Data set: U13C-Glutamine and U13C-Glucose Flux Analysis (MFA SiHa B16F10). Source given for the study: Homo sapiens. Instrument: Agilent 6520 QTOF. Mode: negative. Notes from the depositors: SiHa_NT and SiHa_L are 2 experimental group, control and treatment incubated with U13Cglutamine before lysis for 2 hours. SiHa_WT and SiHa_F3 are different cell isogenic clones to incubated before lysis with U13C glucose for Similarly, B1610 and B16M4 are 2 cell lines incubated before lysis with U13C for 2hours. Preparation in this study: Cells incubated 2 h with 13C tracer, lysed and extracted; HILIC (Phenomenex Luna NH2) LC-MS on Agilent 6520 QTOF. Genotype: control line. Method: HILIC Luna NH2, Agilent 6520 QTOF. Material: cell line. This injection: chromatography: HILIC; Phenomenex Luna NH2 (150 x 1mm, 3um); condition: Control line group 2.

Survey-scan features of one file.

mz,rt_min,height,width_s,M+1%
561.072,14.75,1.4e3,20,-
242.946,14.75,1.4e3,14,-
527.071,14.75,1.3e3,11,-
441.131,14.75,1.3e3,36,-
644.178,14.75,1.2e3,13,-
173.096,14.75,1.0e3,11,-
548.199,14.75,1.0e3,10,-
521.079,14.77,2.4e3,18,26
118.953,14.77,2.2e3,22,-
319.079,14.77,1.5e3,14,-
288.921,14.77,1.5e3,19,-
399.988,14.77,1.5e3,19,-
236.921,14.77,1.4e3,28,-
286.046,14.77,1.1e3,23,-
123.993,14.78,2.8e3,22,-
449.108,14.78,2.0e3,17,-
461.287,14.78,1.1e3,89,-
280.040,14.80,2.2e3,22,-
154.063,14.80,1.5e3,11,-
214.936,14.80,1.4e3,21,-
443.119,14.80,1.2e3,16,-
261.129,14.80,1.0e3,57,-
306.069,14.82,1.8e3,9,-
322.012,14.82,1.6e3,27,-
358.116,14.82,1.5e3,11,-
310.006,14.82,1.3e3,21,-
169.045,14.83,1.7e3,20,-
274.904,14.83,1.5e3,12,-
208.073,14.83,1.3e3,25,-
167.074,14.83,1.2e3,20,-
258.916,14.90,1.5e3,17,-
291.108,14.92,1.2e3,22,-
292.123,14.92,1.0e3,19,-
447.274,14.98,1.5e3,160,-
164.969,15.02,1.3e3,18,-
286.911,15.02,1.2e3,13,-
247.046,15.03,2.4e3,42,-
275.111,15.03,1.7e3,11,-
253.021,15.05,2.1e3,68,-
285.098,15.05,1.5e3,62,-
